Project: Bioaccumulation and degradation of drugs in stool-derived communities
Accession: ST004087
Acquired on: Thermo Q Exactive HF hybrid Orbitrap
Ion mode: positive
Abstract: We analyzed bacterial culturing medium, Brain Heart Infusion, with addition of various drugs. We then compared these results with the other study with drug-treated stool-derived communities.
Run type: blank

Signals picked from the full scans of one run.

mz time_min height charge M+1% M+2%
318.7925 0.88 1.2e5 - - -
357.8233 0.88 9.7e4 - - -
331.9166 0.88 8.9e4 - - -
224.9884 0.88 7.7e4 - - -
113.0600 0.88 7.7e4 - - -
81.0452 0.88 6.7e4 - - -
182.9995 0.89 1.2e5 - - -
336.8027 0.89 1.0e5 - - -
310.2223 0.89 6.3e4 - - -
186.1851 0.89 6.2e4 - - -
178.1226 0.89 1.5e5 - - -
201.9987 0.89 1.1e5 - - -
152.1070 0.89 1.1e5 - - -
187.9846 0.89 1.0e5 - - -
238.1648 0.89 8.1e4 - - -
264.8729 0.89 7.1e4 - - -
112.9563 0.89 6.7e4 - - -
165.0913 0.89 6.4e4 - - -
230.0845 0.89 6.0e4 - - -
146.9839 0.89 6.0e4 - - -
290.2689 0.89 5.3e4 - - -
142.9610 0.90 3.0e5 - - -
77.0394 0.90 1.4e5 - - -
120.0257 0.90 1.2e5 - - -
211.1441 0.90 9.4e4 - - -
358.2013 0.90 9.3e4 - - -
536.1653 0.90 9.2e4 - - -
239.1489 0.90 8.0e4 - - -
125.0962 0.90 5.9e4 - - -
209.1536 0.91 8.2e4 - - -
202.1592 0.91 8.2e4 - - -
112.0759 0.91 7.2e4 - - -
330.9302 0.91 6.8e4 - - -
328.0115 0.91 6.3e4 - - -
272.1501 0.91 4.9e4 - - -
161.1173 0.91 4.8e4 - - -
314.8498 0.91 1.3e5 - - -
464.7228 0.91 8.0e4 - - -
664.4569 0.91 7.8e4 - - -
216.1384 0.91 7.5e4 - - -
141.9275 0.91 6.8e4 - - -
73.0653 0.91 6.4e4 - - -
210.1701 0.91 5.9e4 - - -
87.0921 0.91 5.7e4 - - -
214.0305 0.92 9.9e4 - - -
231.1432 0.92 7.5e4 - - -
366.7980 0.92 6.5e4 - - -
246.1701 0.92 5.4e4 - - -
214.1017 0.93 2.0e5 - - -
196.1802 0.93 1.4e5 - - -
333.9305 0.93 1.2e5 - - -
336.3108 0.93 1.0e5 - - -
178.9749 0.93 1.0e5 - - -
154.0863 0.93 9.8e4 - - -
395.7956 0.93 9.5e4 - - -
194.1177 0.93 8.2e4 - - -
318.9078 0.93 8.0e4 - - -
319.8888 0.93 7.1e4 - - -
199.9956 0.94 1.2e5 - - -
224.1281 0.94 1.1e5 - - -
372.9781 0.94 6.7e4 - - -
282.9105 0.94 8.0e4 - - -
126.0774 0.94 7.5e4 - - -
99.0808 0.94 6.8e4 - - -
73.0846 0.94 6.2e4 - - -
137.9986 0.94 4.9e4 - - -
232.0266 0.94 4.8e4 - - -
155.0814 0.94 4.6e4 - - -
77.0394 0.95 1.4e5 - - -
249.2061 0.95 7.6e4 - - -
146.0601 0.95 5.8e4 - - -
160.9644 0.96 4.0e5 - - -
168.0655 0.96 1.6e5 - - -
182.9415 0.96 1.3e5 - - -
263.0577 0.96 1.1e5 - - -
183.0008 0.96 1.1e5 - - -
139.0866 0.96 8.6e4 - - -
221.1383 0.96 8.5e4 - - -
380.3369 0.96 7.8e4 - - -
537.1652 0.96 4.2e4 - - -
185.1148 0.96 1.7e5 - - -
437.7961 0.96 1.3e5 - - -
214.0336 0.96 1.2e5 - - -
310.2223 0.96 9.6e4 - - -
99.0919 0.96 8.3e4 - - -
155.9855 0.96 7.6e4 - - -
254.1398 0.96 7.3e4 - - -
155.9937 0.96 7.0e4 - - -
330.1699 0.96 6.9e4 - - -
197.1671 0.96 6.6e4 - - -
165.0911 0.96 6.3e4 - - -
243.0176 0.96 5.8e4 - - -
316.8912 0.97 1.0e5 - - -
322.8832 0.97 8.3e4 - - -
143.9625 0.97 6.4e4 - - -
320.8842 0.98 2.1e5 - - -
478.8228 0.98 8.4e4 - - -
295.8707 0.98 8.2e4 - - -
102.1241 0.98 7.9e4 - - -
140.9912 0.98 6.3e4 - - -
424.3633 0.98 5.6e4 - - -
118.0686 0.98 6.3e4 - - -
197.1287 0.98 6.0e4 - - -
238.1650 0.98 5.2e4 - - -
99.0140 0.99 1.8e5 - - -
173.9599 0.99 8.0e4 - - -
151.1119 0.99 5.4e4 - - -
182.9693 1.00 7.4e4 - - -
359.9102 1.00 1.2e5 - - -
218.2114 1.00 7.7e4 - - -
207.1591 1.00 7.4e4 - - -
199.1079 1.00 5.3e4 - - -
115.1232 1.01 2.3e5 - - -
255.0063 1.01 1.2e5 - - -
190.9669 1.01 9.2e4 - - -
112.0759 1.01 8.5e4 - - -
126.0773 1.01 6.2e4 - - -
69.0452 1.01 5.5e4 - - -
158.0965 1.02 9.0e4 - - -
101.1076 1.02 8.8e4 - - -
80.0210 1.02 6.0e4 - - -
438.3790 1.02 5.7e4 - - -
318.8866 1.03 5.8e5 - - -
219.1573 1.03 8.8e4 - - -
214.1052 1.03 4.4e4 - - -
99.0140 1.03 1.2e5 - - -
188.1282 1.03 6.4e4 - - -
208.1694 1.03 6.0e4 - - -
103.1250 1.03 5.9e4 - - -
172.0969 1.03 5.5e4 - - -
221.1536 1.03 5.1e4 - - -
208.1908 1.03 4.9e4 - - -
79.0345 1.03 4.7e4 - - -
125.1074 1.04 2.5e5 - - -
183.9850 1.04 2.4e5 - - -
214.0328 1.04 9.6e4 - - -
364.7978 1.04 5.9e4 - - -
143.9809 1.04 5.6e4 - - -
394.3528 1.05 7.9e4 - - -
108.0739 1.05 6.7e4 - - -
404.8163 1.05 6.6e4 - - -
357.8236 1.05 6.0e4 - - -
141.0659 1.05 5.9e4 - - -
143.1260 1.05 4.9e4 - - -
183.0318 1.05 1.1e5 - - -
88.0397 1.05 7.8e4 - - -
183.0006 1.05 7.0e4 - - -
174.1488 1.05 6.0e4 - - -
196.1801 1.06 1.3e5 - - -
140.1070 1.06 9.2e4 - - -
210.1700 1.06 8.7e4 - - -
420.3326 1.06 8.1e4 - - -
195.1380 1.06 6.8e4 - - -
200.1919 1.07 9.2e4 - - -
277.8603 1.07 8.9e4 - - -
238.1649 1.07 5.6e4 - - -
112.0508 1.07 5.0e4 - - -
144.9501 1.07 4.2e4 - - -
300.8972 1.07 4.2e4 - - -
171.9930 1.07 7.6e4 - - -
357.8770 1.07 7.6e4 - - -
138.0551 1.07 7.2e4 - - -
197.1671 1.07 6.0e4 - - -
214.1491 1.08 9.7e4 - - -
709.5141 1.08 8.0e4 - - -
127.0867 1.08 7.9e4 - - -
235.1189 1.08 7.5e4 - - -
406.3290 1.08 7.3e4 - - -
101.1076 1.08 7.2e4 - - -
186.1852 1.08 6.4e4 - - -
101.0793 1.09 1.2e5 - - -
153.0911 1.09 7.4e4 - - -
144.0655 1.09 7.1e4 - - -
133.0609 1.09 6.4e4 - - -
98.9619 1.09 6.2e4 - - -
118.0687 1.09 5.9e4 - - -
128.1071 1.09 6.7e5 1 10 -
196.1590 1.09 1.4e5 - - -
189.1420 1.10 2.5e5 - - -
142.9621 1.10 1.9e5 - - -
266.1654 1.10 1.7e5 - - -
77.0394 1.10 1.5e5 - - -
111.0807 1.10 8.5e4 - - -
182.9983 1.10 8.1e4 - - -
393.2199 1.10 5.2e4 - - -
198.1768 1.11 2.0e5 - - -
214.0306 1.11 1.0e5 - - -
304.9165 1.11 8.7e4 - - -
182.9719 1.11 8.2e4 - - -
165.1370 1.11 6.4e4 - - -
145.9793 1.11 6.2e4 - - -
141.1023 1.11 5.3e4 - - -
246.2428 1.11 5.0e4 - - -
214.1019 1.12 1.9e5 - - -
282.9106 1.12 8.9e4 - - -
300.2017 1.12 7.5e4 - - -
192.1019 1.12 7.2e4 - - -
110.5187 1.12 6.2e4 - - -
126.0915 1.12 5.5e4 - - -
145.1224 1.12 5.2e4 - - -
226.2165 1.12 1.9e5 - - -
171.0988 1.12 9.4e4 - - -
159.0304 1.12 7.0e4 - - -
231.1433 1.12 6.1e4 - - -
233.0784 1.12 5.0e4 - - -
129.1023 1.12 4.6e4 - - -
191.1279 1.12 4.5e4 - - -
208.1081 1.13 1.1e5 - - -
294.2064 1.13 8.4e4 - - -
409.8207 1.13 8.4e4 - - -
109.5218 1.13 7.4e4 - - -
187.1440 1.13 7.1e4 - - -
207.0877 1.13 6.1e4 - - -
208.1543 1.14 1.4e5 - - -
318.9077 1.14 8.0e4 - - -
243.0177 1.14 6.3e4 - - -
230.1750 1.14 5.3e4 - - -
108.0739 1.14 5.3e4 - - -
330.1700 1.14 5.2e4 - - -
465.7909 1.14 5.0e4 - - -
69.0704 1.14 3.8e4 - - -
168.9196 1.14 5.7e4 - - -
190.1226 1.14 5.3e4 - - -
87.0921 1.15 7.5e4 - - -
172.0970 1.15 4.7e4 - - -
73.0846 1.16 9.0e4 - - -
231.1704 1.16 6.6e4 - - -
111.5216 1.16 4.8e4 - - -
214.1053 1.16 8.8e4 - - -
280.1625 1.16 8.5e4 - - -
214.0700 1.16 7.8e4 - - -
194.1176 1.16 6.5e4 - - -
326.2540 1.16 5.9e4 - - -
134.0449 1.16 4.2e4 - - -
77.0395 1.17 1.3e5 - - -
228.0690 1.17 6.6e4 - - -
155.0816 1.17 6.0e4 - - -
153.1022 1.17 5.7e4 - - -
96.9722 1.17 5.1e4 - - -
211.1328 1.17 4.9e4 - - -
230.0848 1.17 4.6e4 - - -
158.1176 1.18 5.5e5 - - -
681.4834 1.18 1.6e5 - - -
118.0615 1.18 7.8e4 - - -
242.0222 1.18 6.3e4 - - -
88.0397 1.18 5.7e4 - - -
98.0604 1.18 1.6e5 - - -
143.1260 1.18 6.7e4 - - -
420.3326 1.18 6.1e4 - - -
88.0219 1.18 5.6e4 - - -
111.0807 1.18 5.6e4 - - -
173.9598 1.18 5.5e4 - - -
188.1068 1.18 5.2e4 - - -
99.0920 1.18 4.2e4 - - -
140.9913 1.19 6.6e4 - - -
163.0956 1.19 5.3e4 - - -
372.9778 1.19 5.2e4 - - -
212.1645 1.19 4.9e4 - - -
112.0508 1.19 4.7e4 - - -
537.5355 1.20 4.4e5 - - -
219.1743 1.20 2.3e5 - - -
196.1614 1.20 1.5e5 - - -
208.1274 1.20 1.3e5 - - -
140.0431 1.20 1.3e5 - - -
117.0912 1.20 8.8e4 - - -
182.9713 1.20 7.9e4 - - -
228.2322 1.20 7.8e4 - - -
251.1276 1.20 7.3e4 - - -
196.1547 1.20 7.1e4 - - -
350.3264 1.20 5.9e4 - - -
167.1067 1.20 5.8e4 - - -
111.9846 1.20 5.8e4 - - -
230.2478 1.20 5.7e4 - - -
156.1020 1.20 5.6e4 - - -
252.1808 1.20 5.5e4 - - -
208.1909 1.20 5.4e4 - - -
114.1279 1.20 5.1e4 - - -
114.9655 1.20 3.8e4 - - -
680.4805 1.20 2.8e5 - - -
137.1074 1.20 1.1e5 - - -
183.0320 1.20 1.0e5 - - -
139.0502 1.20 9.6e4 - - -
345.8944 1.20 8.7e4 - - -
139.0754 1.20 6.5e4 - - -
182.9772 1.21 1.9e5 - - -
708.5109 1.21 1.2e5 - - -
214.0303 1.21 9.1e4 - - -
201.9990 1.21 8.4e4 - - -
310.8552 1.21 6.8e4 - - -
300.8973 1.21 4.7e4 - - -
146.0601 1.22 5.9e4 - - -
254.1609 1.22 5.4e4 - - -
246.2427 1.22 5.4e4 - - -
231.1704 1.22 5.3e4 - - -
126.0914 1.22 4.8e4 - - -
296.2067 1.22 4.6e4 - - -
330.0085 1.23 6.2e4 - - -
125.0962 1.23 4.5e4 - - -
77.0393 1.23 1.2e5 - - -
139.0500 1.23 1.1e5 - - -
240.9906 1.23 8.4e4 - - -
207.0876 1.23 5.5e4 - - -
105.0701 1.23 4.5e4 - - -
112.9563 1.23 3.8e4 - - -
663.4537 1.24 1.8e5 - - -
138.0550 1.24 8.9e4 - - -
127.0867 1.24 7.2e4 - - -
77.9993 1.24 4.6e4 - - -
214.1091 1.25 8.7e4 - - -
196.2195 1.25 8.6e4 - - -
171.9930 1.25 7.5e4 - - -
311.1852 1.25 6.9e4 - - -
99.5126 1.25 6.3e4 - - -
181.1223 1.25 6.0e4 - - -
188.1282 1.25 5.1e4 - - -
126.0772 1.25 4.7e4 - - -
196.1867 1.25 4.5e4 - - -
195.0878 1.25 8.1e4 - - -
120.0256 1.25 7.5e4 - - -
318.9078 1.25 7.0e4 - - -
196.0481 1.25 6.9e4 - - -
235.1189 1.25 6.6e4 - - -
253.1797 1.25 5.6e4 - - -
134.0448 1.25 5.2e4 - - -
335.1254 1.25 5.1e4 - - -
433.2411 1.25 4.8e4 - - -
100.0396 1.25 4.6e4 - - -
196.1802 1.26 1.5e5 - - -
215.9799 1.26 1.2e5 - - -
272.1503 1.26 7.7e4 - - -
254.1399 1.26 6.1e4 - - -
343.1541 1.26 5.2e4 - - -
424.3625 1.26 4.7e4 - - -
179.1277 1.27 8.8e4 - - -
213.1485 1.27 7.6e4 - - -
172.1695 1.27 5.6e4 - - -
291.8847 1.27 5.1e4 - - -
82.0655 1.27 4.9e4 - - -
228.0691 1.27 4.8e4 - - -
236.1491 1.27 4.7e4 - - -
233.0784 1.27 4.7e4 - - -
206.0669 1.27 4.0e4 - - -
182.1539 1.27 3.8e5 1 13 -
133.9270 1.27 7.0e4 - - -
152.1070 1.27 6.7e4 - - -
169.0859 1.27 6.5e4 - - -
139.0499 1.28 1.2e5 - - -
169.1224 1.28 7.8e4 - - -
196.2217 1.28 7.4e4 - - -
144.0655 1.28 5.7e4 - - -
406.3292 1.29 7.1e4 - - -
194.1176 1.29 5.3e4 - - -
173.9961 1.29 4.1e4 - - -
183.9850 1.29 1.5e5 - - -
593.5978 1.29 1.3e5 - - -
250.9726 1.29 1.2e5 - - -
293.1959 1.29 7.7e4 - - -
197.1673 1.29 7.2e4 - - -
196.1546 1.29 6.9e4 - - -
184.1080 1.29 6.6e4 - - -
168.1383 1.29 5.7e4 - - -
95.9738 1.29 5.7e4 - - -
167.0815 1.29 5.6e4 - - -
161.1173 1.29 5.5e4 - - -
319.8891 1.29 5.1e4 - - -
102.1092 1.29 4.8e4 - - -
582.5926 1.29 4.5e4 - - -
129.0660 1.30 1.7e5 - - -
330.1700 1.30 7.3e4 - - -
184.1332 1.30 7.0e4 - - -
80.0210 1.30 6.5e4 - - -
187.9846 1.30 5.5e4 - - -
199.1807 1.31 2.0e5 - - -
77.0393 1.31 1.2e5 - - -
351.2353 1.31 7.4e4 - - -
165.1371 1.31 6.5e4 - - -
145.1224 1.31 6.4e4 - - -
188.1069 1.31 6.0e4 - - -
254.1610 1.31 5.7e4 - - -
221.1534 1.31 5.6e4 - - -
133.0794 1.31 4.1e4 - - -
210.1700 1.32 7.1e4 - - -
99.0139 1.32 6.3e4 - - -
218.2114 1.32 6.1e4 - - -
160.9716 1.32 5.4e4 - - -
126.0773 1.32 5.1e4 - - -
137.0710 1.32 4.7e4 - - -
102.1241 1.32 4.6e4 - - -
143.9808 1.32 4.5e4 - - -
267.1719 1.32 8.8e4 - - -
221.1383 1.32 7.4e4 - - -
182.9623 1.32 6.1e4 - - -
109.5219 1.32 4.8e4 - - -
171.1015 1.32 4.0e4 - - -
538.5388 1.33 1.7e5 - - -
339.3453 1.33 1.5e5 - - -
438.3789 1.33 8.1e4 - - -
709.5145 1.33 6.0e4 - - -
141.0659 1.33 5.9e4 - - -
264.1958 1.33 5.4e4 - - -
